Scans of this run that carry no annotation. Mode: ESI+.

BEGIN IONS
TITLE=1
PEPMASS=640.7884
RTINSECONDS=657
331.214 174
351.228 260
380.251 432
380.752 182
389.256 311
409.272 381
409.772 174
438.291 518
438.795 223
447.297 421
467.313 430
467.817 217
496.335 392
505.338 210
525.354 185
637.686 449
637.935 271
638.099 733
638.184 164
638.438 999
638.767 646
639.105 265
END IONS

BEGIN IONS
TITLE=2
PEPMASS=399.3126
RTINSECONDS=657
90.979 26
129.989 114
396.460 149
397.302 40
397.457 78
399.311 999
END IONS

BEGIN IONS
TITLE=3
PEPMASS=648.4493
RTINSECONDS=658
337.109 19
648.449 999
END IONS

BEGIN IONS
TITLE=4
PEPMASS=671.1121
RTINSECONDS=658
648.116 882
648.449 999
648.784 700
649.118 310
649.453 104
649.789 39
END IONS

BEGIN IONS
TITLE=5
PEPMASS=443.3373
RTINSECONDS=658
129.989 43
135.004 29
179.069 51
315.107 60
333.111 40
389.172 62
440.514 68
441.317 65
443.338 999
END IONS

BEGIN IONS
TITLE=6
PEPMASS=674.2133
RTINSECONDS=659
365.138 31
648.115 608
648.449 999
648.783 586
649.118 268
649.451 101
649.786 36
672.451 24
674.212 76
END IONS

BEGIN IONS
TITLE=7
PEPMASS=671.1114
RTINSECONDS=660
648.115 989
648.449 999
648.784 683
649.117 339
649.452 125
649.786 28
END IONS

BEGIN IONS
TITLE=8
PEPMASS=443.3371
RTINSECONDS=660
106.956 27
107.966 26
129.992 28
177.033 26
179.068 53
259.040 38
315.100 27
333.108 46
337.114 25
389.174 43
440.513 49
441.328 44
443.338 999
END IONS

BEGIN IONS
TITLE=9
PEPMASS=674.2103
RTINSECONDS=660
365.139 24
648.114 627
648.449 999
648.783 562
649.118 279
649.451 108
649.789 30
674.208 71
END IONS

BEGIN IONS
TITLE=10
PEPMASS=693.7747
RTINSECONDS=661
158.966 38
216.924 64
226.953 149
265.968 30
648.115 771
648.448 999
648.784 616
649.118 251
649.455 90
673.963 142
674.210 125
674.462 124
674.712 63
690.517 28
690.580 46
691.134 32
691.469 352
691.584 46
691.801 318
691.965 26
692.137 248
692.212 41
END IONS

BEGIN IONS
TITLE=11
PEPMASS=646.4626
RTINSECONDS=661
117.093 334
186.128 331
313.202 346
337.107 999
351.227 368
380.249 429
389.253 701
409.270 545
438.290 652
438.791 401
447.297 872
467.316 496
467.816 390
496.334 578
505.338 653
563.379 512
621.422 583
END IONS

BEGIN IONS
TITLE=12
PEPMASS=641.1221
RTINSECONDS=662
117.092 329
233.177 279
313.201 364
331.212 403
351.229 536
371.243 304
380.249 562
389.253 667
409.271 779
409.771 374
438.293 999
438.796 421
447.297 637
467.313 710
467.816 324
496.333 659
496.836 285
505.338 444
525.353 362
554.375 320
621.419 300
638.434 591
END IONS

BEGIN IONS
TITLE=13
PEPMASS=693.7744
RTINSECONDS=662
158.967 31
216.925 55
226.953 123
648.114 820
648.450 999
648.784 650
649.118 369
649.451 80
649.786 52
667.795 56
668.119 33
673.956 143
674.212 160
674.461 147
674.702 69
690.461 51
690.842 35
691.128 31
691.468 441
691.806 449
692.139 261
692.222 61
END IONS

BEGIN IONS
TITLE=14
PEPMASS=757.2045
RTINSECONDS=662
371.243 139
380.249 271
389.255 178
409.270 288
438.291 358
447.295 168
467.315 340
467.817 160
496.335 258
496.841 188
525.358 260
525.856 154
743.503 211
743.757 275
743.999 206
744.262 168
754.510 765
754.763 999
754.902 149
755.011 945
755.266 580
755.510 301
END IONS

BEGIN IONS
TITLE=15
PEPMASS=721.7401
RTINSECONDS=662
226.953 271
243.948 125
648.114 119
648.445 110
685.218 153
685.469 110
706.979 124
707.235 200
707.485 169
707.739 87
717.987 168
718.235 530
718.491 643
718.740 351
718.992 106
719.235 87
719.474 151
719.541 85
719.685 173
719.884 269
720.086 134
721.742 999
END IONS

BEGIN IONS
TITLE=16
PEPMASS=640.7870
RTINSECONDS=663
117.093 432
175.135 314
186.125 274
313.203 259
331.212 252
351.229 367
380.250 557
380.752 288
389.254 692
409.271 752
409.773 421
438.292 999
438.793 534
447.297 553
467.313 837
467.814 424
496.334 503
496.837 348
505.340 389
525.356 334
637.688 263
638.445 355
END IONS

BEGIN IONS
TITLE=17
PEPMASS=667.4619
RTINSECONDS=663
226.953 29
648.115 999
648.449 966
648.784 562
649.120 199
649.452 65
649.782 21
664.471 36
665.575 66
667.462 150
END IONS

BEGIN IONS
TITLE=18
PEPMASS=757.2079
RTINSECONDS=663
186.126 152
226.954 164
380.250 146
389.253 111
409.271 193
438.293 260
447.297 115
467.312 266
467.815 152
496.337 299
505.338 122
525.357 174
554.374 188
743.505 222
743.755 260
744.007 165
744.255 129
754.511 691
754.762 999
755.012 859
755.264 577
755.507 356
END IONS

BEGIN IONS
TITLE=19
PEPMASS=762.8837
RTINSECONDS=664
216.926 200
226.953 386
380.253 292
409.272 345
438.292 366
447.295 322
467.312 370
496.333 345
525.358 363
554.880 247
563.387 204
648.115 270
648.450 400
737.502 436
743.507 464
743.759 999
744.005 601
744.250 444
744.506 298
759.518 261
759.862 199
760.528 272
END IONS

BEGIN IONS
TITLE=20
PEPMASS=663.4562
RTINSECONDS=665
158.966 128
226.954 193
380.753 104
389.254 88
409.273 102
438.295 102
438.796 91
447.294 74
505.337 100
621.421 54
648.112 110
648.446 193
659.953 52
660.469 204
660.566 69
660.970 125
661.458 106
661.577 81
661.897 56
663.461 999
END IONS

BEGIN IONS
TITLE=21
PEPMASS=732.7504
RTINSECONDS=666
90.978 43
158.967 80
226.954 177
265.966 45
648.114 75
648.465 71
696.474 57
696.730 41
719.683 85
719.881 57
720.084 65
721.494 46
729.089 49
729.251 113
729.498 83
729.583 58
729.741 67
730.174 44
730.516 82
730.830 168
731.171 219
732.749 999
END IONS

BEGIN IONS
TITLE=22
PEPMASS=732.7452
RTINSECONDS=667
226.953 258
648.446 48
648.784 58
695.969 48
696.480 45
714.969 46
715.486 52
718.732 52
719.680 65
719.884 53
721.494 85
721.739 45
728.945 46
729.004 51
729.233 77
729.491 99
729.744 67
729.994 49
730.533 57
730.834 121
731.172 160
732.747 999
END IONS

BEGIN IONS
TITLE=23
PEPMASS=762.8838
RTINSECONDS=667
216.923 244
226.952 435
389.253 206
409.275 334
438.291 220
447.295 211
467.312 365
496.331 385
525.358 297
648.113 212
732.746 232
737.512 219
743.501 627
743.758 957
744.003 999
744.256 441
744.511 305
759.530 251
759.855 227
760.184 360
760.523 510
760.857 306
END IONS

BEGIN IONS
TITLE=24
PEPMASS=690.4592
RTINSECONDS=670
158.967 27
216.923 36
226.954 102
648.113 112
648.448 109
648.778 37
649.118 33
666.800 55
667.128 54
667.461 888
667.798 999
668.129 771
668.464 347
668.798 117
669.141 60
673.965 56
674.209 131
674.460 103
674.714 61
688.469 55
688.724 30
690.465 38
END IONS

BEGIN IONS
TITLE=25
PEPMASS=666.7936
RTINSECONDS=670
158.967 71
226.953 139
438.296 63
447.291 64
467.315 60
496.337 54
621.424 49
648.113 999
648.449 962
648.784 375
649.118 126
649.458 52
662.952 103
663.204 470
663.457 615
663.704 391
663.953 189
664.197 47
664.244 90
664.468 201
664.611 56
666.787 639
END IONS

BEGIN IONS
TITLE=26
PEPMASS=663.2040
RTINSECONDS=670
117.093 98
175.134 166
226.953 99
313.199 109
351.227 154
380.249 169
389.258 155
409.269 351
409.773 105
438.290 285
438.793 107
447.295 172
467.317 343
467.812 133
496.337 199
505.339 173
525.357 234
563.379 111
583.401 116
621.420 124
661.448 128
663.202 999
END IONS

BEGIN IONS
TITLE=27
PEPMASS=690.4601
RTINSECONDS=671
226.955 37
648.111 38
648.451 46
648.781 27
667.121 37
667.461 909
667.797 999
668.133 708
668.337 21
668.465 340
668.803 127
669.133 25
673.958 56
674.212 76
674.462 51
674.705 25
674.963 23
688.473 21
END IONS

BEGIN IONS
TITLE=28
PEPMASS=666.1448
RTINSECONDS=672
158.966 89
226.956 160
371.245 63
380.249 86
389.249 63
438.293 110
447.294 110
467.318 103
505.337 93
621.419 84
648.118 410
648.450 465
648.784 145
662.953 719
663.202 959
663.462 999
663.705 464
663.950 194
664.041 63
664.209 146
664.469 212
664.613 89
END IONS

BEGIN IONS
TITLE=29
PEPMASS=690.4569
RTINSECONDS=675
667.461 913
667.795 999
668.129 645
668.463 322
668.798 122
669.134 27
674.206 34
END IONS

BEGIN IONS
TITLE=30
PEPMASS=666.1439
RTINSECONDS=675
226.953 171
380.249 101
389.255 173
409.271 112
409.774 100
438.291 187
447.297 161
467.308 126
496.336 116
505.337 108
563.380 133
621.423 157
648.115 100
648.446 96
662.953 483
663.201 998
663.457 999
663.702 484
663.955 280
664.215 89
664.467 186
664.631 83
END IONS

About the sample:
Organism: Homo sapiens
Acquired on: impact
Sample: method: C18 RP-UHPLC, positive mode, Bruker Maxis Impact; material: Stool
Dataset: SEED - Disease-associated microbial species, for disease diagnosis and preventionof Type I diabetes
